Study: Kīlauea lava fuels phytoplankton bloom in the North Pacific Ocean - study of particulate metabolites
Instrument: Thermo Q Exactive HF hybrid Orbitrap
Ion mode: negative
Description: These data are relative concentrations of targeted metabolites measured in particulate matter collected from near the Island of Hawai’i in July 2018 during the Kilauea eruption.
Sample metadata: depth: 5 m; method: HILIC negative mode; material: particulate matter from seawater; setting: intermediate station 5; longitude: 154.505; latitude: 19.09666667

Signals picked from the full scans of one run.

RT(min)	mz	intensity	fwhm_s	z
0.08	61.987	3.1e7	5	-
0.08	80.964	1.3e7	5	-
0.08	107.035	2.1e6	4	-
0.08	83.024	2.1e6	5	-
0.08	86.024	1.1e6	5	-
0.08	82.029	8.2e5	5	-
0.08	131.035	7.1e5	4	-
0.08	85.999	5.8e5	5	-
0.08	82.960	5.5e5	5	-
0.08	87.008	5.4e5	5	-
0.08	72.992	5.3e5	5	-
0.08	73.028	5.2e5	6	-
0.08	98.024	4.8e5	5	-
0.08	96.008	4.3e5	5	-
0.08	72.008	4.3e5	6	-
0.12	116.927	5.1e7	8	-
0.12	96.959	2.6e6	7	-
0.12	99.925	2.4e6	6	-
0.12	115.920	1.3e6	4	-
0.12	82.953	8.5e5	4	-
0.14	399.702	5.4e5	5	-
0.14	416.705	4.5e5	5	-
0.14	75.008	4.0e5	39	-
0.15	294.831	3.0e6	5	1
0.15	316.779	1.5e6	6	1
0.19	184.007	9.8e5	18	1
0.19	226.054	7.0e5	54	-
0.23	194.905	4.2e6	35	-
0.23	272.884	6.8e5	21	-
0.23	195.905	6.6e5	29	-
0.27	106.040	2.0e6	4	-
0.27	107.035	6.0e5	4	-
0.27	109.040	3.9e5	4	-
0.38	61.115	3.9e5	11	-
0.47	61.115	3.8e5	7	-
0.48	212.075	1.4e8	29	1
0.48	156.012	7.5e6	77	1
0.48	60.008	1.7e6	42	1
0.48	80.964	8.0e5	41	-
0.48	141.000	3.8e5	19	-
0.50	106.040	6.5e5	6	-
0.51	61.001	6.4e5	160	-
0.58	60.983	5.9e5	28	-
0.59	61.115	4.1e5	4	-
0.59	60.870	3.8e5	7	-
0.66	60.983	5.8e5	19	-
0.75	106.040	5.1e5	4	-
0.88	60.983	6.0e5	9	-
0.88	61.115	3.6e5	5	-
0.94	255.233	1.4e6	430	-
0.94	283.265	1.2e6	461	-
1.00	61.115	4.1e5	4	-
1.18	76.969	2.0e6	214	-
1.19	106.040	5.8e5	4	-
1.27	60.983	5.5e5	29	-
1.40	96.976	4.1e5	98	-
1.49	255.046	9.5e5	5	-
1.51	60.983	5.4e5	7	-
1.53	247.101	4.2e5	5	-
1.53	61.115	4.1e5	6	-
1.54	144.964	1.8e6	5	-
1.54	320.944	1.0e6	4	-
1.54	322.942	9.8e5	4	-
1.57	278.143	7.5e5	5	1
1.59	309.171	5.2e5	7	1
1.60	293.176	7.0e5	7	1
1.62	199.170	4.0e5	6	-
1.65	106.040	7.6e5	5	-
1.67	213.074	3.7e5	9	-
1.69	171.138	8.1e5	6	-
1.70	186.154	4.4e5	5	-
1.75	157.123	2.0e6	6	1
1.75	172.138	1.1e6	5	-
1.78	61.115	4.1e5	6	-
1.78	60.870	4.1e5	9	-
1.80	61.987	4.0e6	24	-
1.80	177.092	3.8e5	5	-
1.81	60.983	6.3e5	17	-
1.83	143.107	1.0e6	6	-
1.86	276.911	4.5e5	7	-
1.86	277.910	4.2e5	8	-
1.88	61.987	3.8e6	13	-
1.96	160.911	4.1e5	7	-
1.96	176.843	3.9e5	5	-
1.97	129.091	4.8e5	6	-
2.00	242.176	1.2e6	6	1
2.00	185.027	5.3e5	6	-
2.02	207.012	8.8e5	5	-
2.02	171.102	4.1e5	13	-
2.10	106.040	9.0e5	5	-
2.10	383.096	7.0e5	7	-
2.15	199.007	1.7e6	6	1
2.16	228.160	3.7e5	6	-
2.19	180.033	7.6e5	6	-
2.21	115.075	1.7e6	5	1
2.21	61.114	4.2e5	8	-
2.21	60.869	3.8e5	9	-
2.22	61.987	3.6e6	12	-
2.26	91.021	1.1e7	4	1
2.26	92.020	6.4e5	5	-
2.26	93.000	3.8e5	4	-
2.27	61.987	3.4e6	6	-
2.27	127.050	7.7e5	5	-
2.29	131.070	8.3e5	4	-
2.30	237.124	1.8e6	21	1
2.30	173.118	4.3e5	3	-
2.30	531.055	4.1e5	4	-
2.30	135.044	3.7e5	4	-
2.32	101.060	1.2e6	5	-
2.32	60.983	7.2e5	20	-
2.32	169.008	5.0e5	6	-
2.33	170.996	5.4e5	208	-
2.33	61.115	4.3e5	9	-
2.37	209.045	3.7e5	6	-
2.38	61.987	4.2e6	9	-
2.40	116.928	2.3e6	74	-
2.46	106.040	1.5e6	4	-
2.46	107.035	5.1e5	8	-
2.46	83.024	4.3e5	6	-
2.54	61.987	4.1e6	6	-
2.65	106.040	1.2e6	4	-
2.65	60.983	5.6e5	22	-
2.66	61.987	3.6e6	6	-
2.69	74.993	4.6e5	61	-
2.82	106.040	2.0e6	4	-
2.82	107.035	5.9e5	5	-
2.83	60.983	5.6e5	13	-
2.85	96.976	4.1e5	65	-
2.90	60.869	4.4e5	9	-
2.91	61.115	4.7e5	11	-
2.94	61.987	3.5e6	16	-
2.96	124.990	3.2e6	12	1
2.96	61.001	6.2e5	39	-
2.97	96.959	2.1e6	11	-
2.97	106.040	6.8e5	3	-
2.97	83.024	3.7e5	4	-
2.99	60.983	5.6e5	8	-
3.00	121.028	3.8e5	46	-
3.08	61.115	4.0e5	6	-
3.08	60.870	3.7e5	4	-
3.10	61.987	3.4e6	8	-
3.10	337.907	3.0e6	40	-
3.10	114.935	1.5e6	25	-
3.10	339.905	1.4e6	32	-
3.10	116.933	7.6e5	22	-
3.18	96.976	3.9e5	35	-
3.24	106.040	1.1e6	4	-
3.24	61.114	3.8e5	5	-
3.33	61.987	3.4e6	9	-
3.38	61.115	4.0e5	5	-
3.41	196.910	8.3e5	12	-
3.41	106.040	6.0e5	5	-
3.44	126.904	3.8e5	11	-
3.46	61.987	3.5e6	11	-
3.50	60.983	6.2e5	31	-
3.66	87.044	4.1e5	77	-
3.69	61.987	3.4e6	11	-
3.69	169.069	3.8e5	7	-
3.74	137.035	7.5e5	33	1
3.75	116.927	2.1e6	49	-
3.75	93.045	5.1e5	15	-
3.75	61.115	4.0e5	7	-
3.75	60.869	3.7e5	7	-
3.90	61.987	3.5e6	7	-
3.91	106.040	6.4e5	6	-
3.91	61.114	4.2e5	6	-
3.91	60.870	4.1e5	9	-
3.93	186.113	4.0e5	27	-
3.93	96.976	3.7e5	68	-
3.97	61.987	3.3e6	6	-
4.07	186.007	5.9e5	24	-
4.07	60.983	5.5e5	8	-
4.08	110.975	1.9e6	11	-
4.10	106.040	9.9e5	4	-
4.15	84.950	7.2e5	4	-
4.21	84.950	9.1e5	7	-
4.21	60.983	6.1e5	15	-
4.21	60.870	3.7e5	10	-
4.22	82.953	2.6e6	10	-
4.25	61.114	3.9e5	13	-
4.27	261.097	3.9e5	25	-
4.36	60.983	5.8e5	14	-
4.38	61.987	3.5e6	6	-
4.38	60.870	4.0e5	9	-
4.46	61.987	3.3e6	8	-
4.55	337.907	4.0e6	33	1
4.55	116.927	1.7e6	5	-
4.55	123.901	4.6e5	25	-
4.57	560.876	4.2e5	23	-
4.58	116.933	1.0e6	21	-
4.60	339.905	1.8e6	34	-
4.61	114.935	2.4e6	26	-
4.61	60.983	5.6e5	4	-
4.64	61.114	4.2e5	7	-
4.66	106.040	1.3e6	6	-
4.68	71.013	1.4e6	44	1
4.68	80.964	5.8e5	41	-
4.68	83.024	4.0e5	6	-
4.72	61.115	3.7e5	5	-
4.78	61.987	3.6e6	19	-
4.78	116.928	1.8e6	20	-
4.78	172.957	1.6e6	165	-
4.78	134.046	9.8e5	20	1
4.78	93.000	6.0e5	13	-
4.80	154.947	1.2e6	165	-
4.81	61.001	4.7e5	11	-
4.86	106.040	7.8e5	4	-
4.91	116.933	5.3e5	32	-
4.94	95.979	6.1e5	292	-
4.97	60.983	5.8e5	22	-
4.99	60.870	4.2e5	7	-
4.99	96.976	4.0e5	27	-
5.00	61.987	3.6e6	9	-
5.05	126.904	2.3e7	9	-
5.05	316.740	1.9e6	9	-
5.05	318.738	7.7e5	9	-
5.05	215.838	5.4e5	14	-
5.06	106.040	6.7e5	4	-
5.06	438.808	3.9e5	9	-
5.06	60.870	3.8e5	11	-
5.08	61.001	6.3e5	93	-
5.14	60.870	3.7e5	4	-
5.19	106.040	2.2e6	4	-
5.19	83.024	6.9e5	4	-
5.19	60.983	6.2e5	10	-
5.20	61.987	2.3e7	15	-
5.20	209.949	1.0e6	8	1
5.20	114.935	9.5e5	171	-
5.20	146.965	5.3e5	12	-
5.20	235.954	4.0e5	17	-
5.30	60.983	5.2e5	7	-
5.33	74.993	3.9e5	94	-
5.47	60.983	5.7e5	17	-
5.47	116.933	4.5e5	28	-
5.53	61.114	3.7e5	6	-
5.58	179.087	2.8e6	26	-
5.58	71.013	1.1e6	28	-
5.59	180.094	4.0e5	24	-
5.65	172.007	5.3e5	15	-
5.65	61.114	3.8e5	5	-
5.71	60.983	5.9e5	13	-
5.78	116.927	1.5e6	5	-
5.79	61.987	4.1e6	19	-
5.79	106.040	1.0e6	8	-
5.79	107.035	3.7e5	6	-
5.87	61.987	3.7e6	11	-
5.87	116.927	1.7e6	6	-
5.87	61.115	4.4e5	8	-
6.03	116.927	1.4e6	42	-
6.04	61.987	2.9e6	16	-
6.04	106.040	8.6e5	4	-
6.04	116.933	4.1e5	33	-
6.12	96.975	7.6e5	32	-
6.12	61.115	3.8e5	7	-
6.18	79.956	1.6e6	34	-
6.26	106.040	2.2e6	4	-
6.26	83.024	7.9e5	4	-
6.26	60.983	6.2e5	17	-
6.26	109.040	4.2e5	5	-
6.31	61.987	5.7e6	5	-
6.31	61.115	4.1e5	18	-
6.31	60.870	3.9e5	11	-
6.35	60.983	5.0e5	6	-
6.37	89.023	1.2e6	17	-
6.38	106.040	5.8e5	4	-
6.45	346.924	6.6e5	33	-
6.45	306.069	5.2e5	35	-
6.46	94.980	2.9e7	41	-
6.46	268.946	1.2e6	34	-
6.49	106.040	3.9e5	12	-
6.62	60.983	5.7e5	7	-
6.65	61.115	3.8e5	11	-
6.68	61.001	5.2e5	31	-
6.68	140.985	4.6e5	22	-
6.74	61.987	5.9e6	24	-
6.74	60.983	4.9e5	7	-
6.75	166.054	4.8e6	549	-
6.75	106.040	5.0e5	8	-
6.78	61.987	4.0e6	10	-
6.83	87.044	3.9e5	252	-
6.89	60.983	5.8e5	4	-
7.02	60.983	5.3e5	7	-
7.05	106.040	1.2e6	5	-
7.06	130.086	5.3e5	19	-
7.11	208.934	4.0e5	17	-
7.20	194.905	1.1e6	23	-
7.22	116.927	1.5e6	34	-
7.25	172.957	2.7e6	29	-
7.27	154.947	1.7e6	53	-
7.27	116.927	1.3e6	22	-
7.28	61.987	3.8e6	33	-
7.31	106.040	3.8e5	4	-
7.34	60.869	4.2e5	8	-
7.37	60.983	6.9e5	27	-
7.39	126.997	4.0e6	7	-
7.39	96.976	4.7e5	120	-
7.40	124.990	8.3e6	12	1
7.40	79.956	5.7e5	11	-
7.46	116.071	5.8e5	16	-
7.46	302.001	3.8e5	10	-
7.47	61.995	6.3e6	570	-
7.47	128.034	4.7e6	9	1
7.47	123.901	4.1e5	52	-
7.47	169.098	4.0e5	61	-
7.50	62.996	4.9e6	572	-
7.52	60.870	4.5e5	12	-
7.54	60.983	6.4e5	5	-
7.57	95.979	7.8e5	199	-
7.57	162.041	6.4e5	10	-
7.58	76.969	2.9e6	335	-
7.58	60.870	4.8e5	7	-
7.61	74.993	1.5e6	51	-
7.63	60.992	4.2e8	570	-
7.63	106.040	1.2e6	4	-
7.66	139.016	1.2e6	10	-
7.66	61.001	8.1e5	53	-
7.67	170.996	7.9e5	95	-
7.69	60.983	7.3e5	14	-
7.72	61.115	4.5e5	7	-
7.78	61.987	3.2e6	7	-
7.81	60.983	6.5e5	16	-
7.83	60.008	1.5e6	178	1
7.83	267.074	3.8e5	20	-
7.85	126.997	2.2e6	26	-
7.86	61.115	4.6e5	9	-
7.97	126.997	1.8e6	5	-
8.00	106.040	8.5e5	4	-
8.03	154.947	1.7e6	20	-
8.06	61.987	3.0e6	22	-
8.09	78.918	7.7e5	14	-
8.09	60.983	6.9e5	17	-
8.09	123.901	4.6e5	18	-
8.09	132.983	3.8e5	51	-
8.14	74.993	1.9e6	31	-
8.15	60.869	4.3e5	12	-
8.15	61.115	4.3e5	6	-
8.31	180.826	1.1e6	14	-
8.32	61.115	4.1e5	10	-
8.34	184.822	1.1e6	14	-
8.35	182.824	2.1e6	16	-
8.40	303.682	1.6e6	55	-
8.40	296.689	9.7e5	4	-
8.40	106.040	9.0e5	5	-
8.40	305.680	8.8e5	36	-
8.40	300.684	5.2e5	6	-
8.40	299.686	4.4e5	54	-
8.40	83.024	3.7e5	9	-
8.41	150.041	1.4e6	11	1
8.46	160.842	1.1e6	45	-
8.46	80.964	6.7e5	17	-
8.46	60.983	6.0e5	14	-
8.47	254.882	2.1e6	38	-
8.47	252.884	1.8e6	39	-
8.47	332.860	3.8e5	32	-
8.49	180.842	1.7e6	48	-
8.50	158.844	5.9e5	45	-
8.50	162.840	5.5e5	46	-
8.55	61.115	3.7e5	11	-
8.64	61.115	4.1e5	9	-
8.66	106.040	9.8e5	8	-
8.69	178.844	1.6e6	48	-
8.69	268.732	7.3e5	35	-
8.70	128.034	6.8e5	17	-
8.73	224.763	1.6e6	31	-
8.73	220.767	9.5e5	32	-
8.75	80.916	1.5e8	35	-
8.75	78.918	1.2e8	35	-
8.75	142.916	5.4e6	42	-
8.75	140.918	5.1e6	42	-
8.78	262.739	1.8e7	35	1
8.78	260.741	5.8e6	35	1
8.78	222.765	2.0e6	32	-
8.80	266.735	7.7e6	35	-
8.81	60.983	5.6e5	22	-
8.83	248.973	5.6e7	471	1
8.83	296.688	7.0e6	4	-
8.83	294.689	5.9e6	4	-
8.83	298.686	4.4e6	4	-
8.83	300.684	1.7e6	4	-
8.83	392.820	1.5e6	50	-
8.83	390.822	1.2e6	21	-
8.83	90.970	7.4e5	82	-
8.83	302.682	5.0e5	4	-
8.83	394.818	4.9e5	27	-
8.83	154.947	4.1e5	4	-
8.86	267.736	7.1e5	34	-
8.86	448.557	4.2e5	19	-
8.86	446.559	4.1e5	6	-
8.92	61.002	3.9e5	7	-
9.00	139.016	6.5e5	10	-
9.03	182.824	2.2e6	12	-
9.03	180.826	1.1e6	12	-
9.03	184.822	1.1e6	11	-
9.03	169.849	7.7e5	25	-
9.08	167.851	4.9e5	21	-
9.08	75.993	3.8e5	97	-
9.09	74.993	2.8e6	85	-
9.09	102.988	4.7e5	45	-
9.12	337.907	9.7e5	12	-
9.12	106.040	6.0e5	4	-
